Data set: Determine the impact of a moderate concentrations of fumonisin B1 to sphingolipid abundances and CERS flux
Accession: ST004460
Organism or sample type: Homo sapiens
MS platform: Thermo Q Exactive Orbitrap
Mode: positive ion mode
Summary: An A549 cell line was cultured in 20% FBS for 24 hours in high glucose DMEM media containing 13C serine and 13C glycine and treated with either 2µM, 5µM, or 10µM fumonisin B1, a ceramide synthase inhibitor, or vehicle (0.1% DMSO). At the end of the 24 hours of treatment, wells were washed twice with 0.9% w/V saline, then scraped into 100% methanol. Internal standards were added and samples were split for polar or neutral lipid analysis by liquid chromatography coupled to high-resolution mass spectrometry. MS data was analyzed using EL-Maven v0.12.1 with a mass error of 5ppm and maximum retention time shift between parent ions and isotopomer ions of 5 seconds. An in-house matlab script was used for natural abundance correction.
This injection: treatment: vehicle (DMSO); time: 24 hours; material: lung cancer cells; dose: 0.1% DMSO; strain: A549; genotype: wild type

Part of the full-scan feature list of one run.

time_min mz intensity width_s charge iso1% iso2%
12.06 1488.099 5.4e6 4 1 86 75
12.07 766.537 4.7e6 6 1 52 -
12.07 1622.207 2.7e6 10 1 89 41
12.07 1560.195 2.2e6 11 - - -
12.07 651.534 2.1e6 4 1 54 -
12.09 1596.194 1.2e7 5 1 96 55
12.09 832.583 5.4e6 7 1 50 -
12.10 810.601 2.1e8 6 1 50 -
12.10 1554.146 1.0e7 6 1 96 -
12.10 1528.128 2.7e6 6 1 119 -
12.10 1561.198 2.3e6 10 - - -
12.10 780.590 2.3e6 6 1 46 -
12.10 1496.098 2.1e6 12 1 67 -
12.11 1512.097 5.2e6 5 1 109 -
12.11 813.610 4.9e6 5 1 20 -
12.11 1578.145 3.7e6 5 1 103 -
12.11 1494.089 2.3e6 9 - - -
12.11 788.332 2.1e6 5 1 40 -
12.12 1538.107 1.6e7 4 1 83 70
12.12 1520.098 3.1e6 5 1 64 41
12.12 768.554 1.5e8 5 1 54 102
12.12 627.535 3.5e7 5 1 44 9
12.12 1536.098 5.6e6 5 1 124 -
12.13 718.575 4.1e7 6 1 41 -
12.13 790.535 5.2e6 6 1 48 74
12.13 758.606 2.5e6 8 1 48 -
12.14 738.543 1.1e7 5 1 52 20
12.15 676.527 2.6e6 5 1 39 -
12.17 537.535 5.2e6 5 1 37 -
12.17 824.616 5.1e6 10 1 53 -
12.17 494.566 3.5e6 5 1 33 -
12.17 858.598 2.6e6 7 - - -
12.18 720.590 7.3e7 5 1 45 10
12.18 742.573 3.6e6 6 1 42 -
12.19 836.616 5.6e7 6 1 55 16
12.19 738.624 1.0e7 5 1 44 12
12.19 653.550 2.3e6 4 1 39 -
12.20 779.632 1.2e8 5 1 46 12
12.20 774.601 1.2e8 7 1 50 13
12.20 737.585 1.9e7 5 1 43 9
12.20 794.570 1.3e7 5 1 57 -
12.20 796.580 8.1e6 6 1 45 7
12.20 596.566 3.9e6 5 1 37 9
12.20 782.606 2.7e6 6 - - -
12.21 726.544 2.0e7 5 1 45 15
12.21 778.626 4.5e6 5 - - -
12.21 591.535 2.7e6 5 1 43 -
12.21 764.559 2.1e6 6 1 55 -
12.22 732.554 1.2e7 6 1 48 -
12.23 766.573 5.3e6 6 1 46 -
12.24 744.590 9.0e7 6 1 48 -
12.24 829.648 4.0e7 5 1 51 13
12.24 851.630 2.2e6 5 1 51 16
12.25 702.543 9.6e7 5 1 45 14
12.25 561.524 6.2e6 5 1 41 7
12.25 540.504 8.6e6 4 1 36 9
12.25 575.541 6.9e6 5 1 31 8
12.25 1404.080 3.3e6 4 1 92 51
12.25 580.496 2.2e6 4 1 37 -
12.26 860.295 2.3e8 4 1 34 5
12.26 877.322 1.1e8 5 1 34 6
12.26 1736.611 9.7e6 4 1 73 26
12.26 898.251 2.3e6 5 1 39 -
12.27 882.277 1.6e7 5 1 33 7
12.27 862.632 1.5e7 7 1 57 17
12.27 1719.585 9.0e6 4 1 68 22
12.27 920.353 8.8e6 5 1 40 8
12.27 1741.567 4.8e6 4 1 61 24
12.27 1448.142 2.5e6 4 1 104 49
12.27 699.678 2.4e6 11 1 45 -
12.27 849.633 2.1e6 10 - - -
12.28 746.606 2.5e8 6 1 45 11
12.28 815.626 2.3e6 12 1 15 -
12.29 764.640 9.4e6 4 1 56 13
12.29 759.573 3.3e6 8 - - -
12.29 822.599 2.5e6 6 1 42 -
12.29 1492.204 2.2e6 5 1 96 31
12.30 768.588 1.7e7 6 1 48 -
12.30 704.560 2.6e6 4 1 63 32
12.30 732.591 2.3e6 8 1 50 -
12.31 812.616 8.4e7 12 1 51 13
12.31 800.617 3.6e7 7 1 50 14
12.31 684.203 1.5e7 5 1 59 34
12.32 758.570 6.5e6 7 - - -
12.32 818.606 5.1e6 6 1 49 -
12.32 776.559 3.0e7 5 1 47 20
12.32 798.541 2.2e6 5 1 53 -
12.33 770.606 2.4e7 7 1 47 -
12.33 759.638 9.1e6 5 1 41 45
12.34 874.311 4.1e7 5 1 34 6
12.34 728.559 2.6e7 6 1 45 15
12.34 734.606 2.5e6 6 1 45 -
12.34 896.293 2.2e6 5 1 50 -
12.35 891.338 1.2e7 5 1 35 8
12.35 784.583 1.1e7 6 1 45 -
12.36 762.601 1.9e8 5 1 47 13
12.36 685.436 1.1e7 5 1 43 11
12.36 720.555 5.0e6 5 1 52 34
12.37 663.454 4.3e8 5 1 47 11
12.37 680.480 7.3e7 5 1 43 10
12.37 607.391 3.0e7 5 1 39 8
12.37 551.329 8.7e6 5 1 36 11
12.37 723.512 4.8e6 5 1 43 -
12.37 1347.883 3.4e6 4 1 86 49
12.38 1342.928 6.6e7 4 1 94 42
12.38 794.606 2.4e7 5 1 44 -
12.38 495.266 7.1e6 4 1 34 -
12.38 1325.901 3.5e6 3 1 65 23
12.38 1425.049 3.2e6 4 1 89 55
12.38 721.507 2.7e6 6 1 57 -
12.39 752.559 1.7e8 5 1 47 19
12.39 794.710 3.2e7 5 1 43 12
12.39 774.541 8.9e6 5 1 48 -
12.39 820.622 6.3e6 9 1 47 -
12.39 888.648 5.6e6 6 1 59 25
12.39 1514.153 4.8e6 5 1 97 61
12.39 1480.113 2.1e6 4 1 98 53
12.39 772.622 4.2e7 6 1 47 12
12.39 1504.112 8.6e6 4 1 99 64
12.39 611.540 8.1e6 5 1 45 7
12.40 785.654 1.6e7 9 1 46 30
12.42 838.632 2.4e7 11 1 52 14
12.42 599.611 6.6e6 4 1 38 9
12.43 581.600 1.4e7 4 1 35 9
12.43 788.334 7.1e6 4 1 34 8
12.43 1540.169 6.2e6 5 1 89 56
12.44 770.571 1.5e7 5 1 51 75
12.44 805.359 3.7e6 4 1 34 -
12.44 629.551 3.3e6 5 1 47 11
12.45 796.621 2.3e7 6 1 50 17
12.45 1498.121 3.6e6 4 1 81 98
12.45 1550.209 2.5e6 6 1 95 38
12.46 826.632 2.9e6 15 1 61 21
12.46 605.551 2.8e7 6 1 43 9
12.47 788.617 6.2e8 7 1 49 14
12.47 746.570 1.2e8 6 1 50 49
12.47 1576.227 1.9e7 5 1 104 57
12.47 1534.179 1.2e7 5 1 93 91
12.47 1492.132 5.3e6 5 1 94 -
12.49 778.576 1.0e7 10 1 52 21
12.50 810.599 3.3e7 9 1 46 -
12.50 796.585 5.3e6 6 1 56 57
12.50 826.572 3.2e6 8 - - -
12.52 716.559 3.2e6 6 1 52 -
12.53 758.606 3.2e6 12 1 41 -
12.53 811.669 3.6e7 7 1 56 44
12.53 776.618 4.8e6 5 1 42 13
12.53 1276.355 3.8e6 9 1 124 -
12.53 584.525 2.6e6 8 1 48 -
12.54 822.637 5.0e6 6 1 55 -
12.54 549.488 3.0e6 8 1 39 -
12.55 780.592 2.1e6 4 1 53 -
12.56 772.586 1.6e7 7 1 49 24
12.56 833.651 2.5e6 9 1 61 49
12.56 631.566 2.4e6 8 1 50 12
12.57 814.633 1.1e8 7 1 51 14
12.58 836.615 1.1e7 8 1 50 -
12.59 760.622 4.5e6 7 1 51 12
12.59 923.790 9.5e6 16 1 32 -
12.59 864.649 8.3e6 14 1 58 15
12.59 848.771 7.6e6 28 1 59 -
12.60 960.290 1.1e7 5 1 36 6
12.60 977.317 8.8e6 5 1 33 6
12.61 803.665 5.7e6 6 1 54 70
12.62 754.575 1.7e7 6 1 50 18
12.62 922.787 1.4e7 16 - - -
12.63 773.654 3.0e6 6 1 46 26
12.67 799.670 1.2e7 7 1 46 44
12.67 704.560 4.0e6 5 1 41 20
12.67 782.652 2.5e6 6 1 61 74
12.69 831.687 3.4e6 12 1 42 -
12.69 804.592 2.1e6 5 1 48 22
12.70 798.638 4.6e6 7 1 46 -
12.73 890.665 4.2e6 10 1 61 17
12.76 877.664 2.2e6 9 1 54 18
12.77 748.623 1.9e7 6 1 44 10
12.77 565.567 1.4e7 5 1 36 6
12.77 802.633 1.0e7 8 1 46 13
12.77 770.605 2.2e6 6 1 43 -
12.78 829.680 6.7e6 12 1 52 -
12.79 758.223 1.8e7 5 1 71 53
12.79 589.556 2.4e6 5 1 34 -
12.80 730.576 3.3e7 6 1 45 15
12.80 522.598 4.4e6 5 1 35 7
12.80 840.649 1.2e7 13 1 54 14
12.81 772.623 1.8e7 6 1 50 -
12.81 780.591 8.7e6 6 1 49 20
12.82 826.677 2.3e6 10 - - -
12.82 794.604 2.2e6 7 1 54 -
12.83 568.535 2.0e7 5 1 38 8
12.83 603.573 1.9e7 5 1 40 8
12.83 608.528 1.0e7 5 1 37 6
12.83 332.321 4.5e6 4 1 18 -
12.83 316.290 2.6e6 5 1 16 -
12.87 828.649 3.4e6 8 1 51 14
12.88 774.638 2.7e7 7 1 49 12
12.88 798.602 3.5e6 5 1 48 49
12.91 809.652 7.5e6 5 1 53 68
12.91 817.680 2.2e6 5 1 71 100
12.92 787.670 5.8e7 6 1 57 78
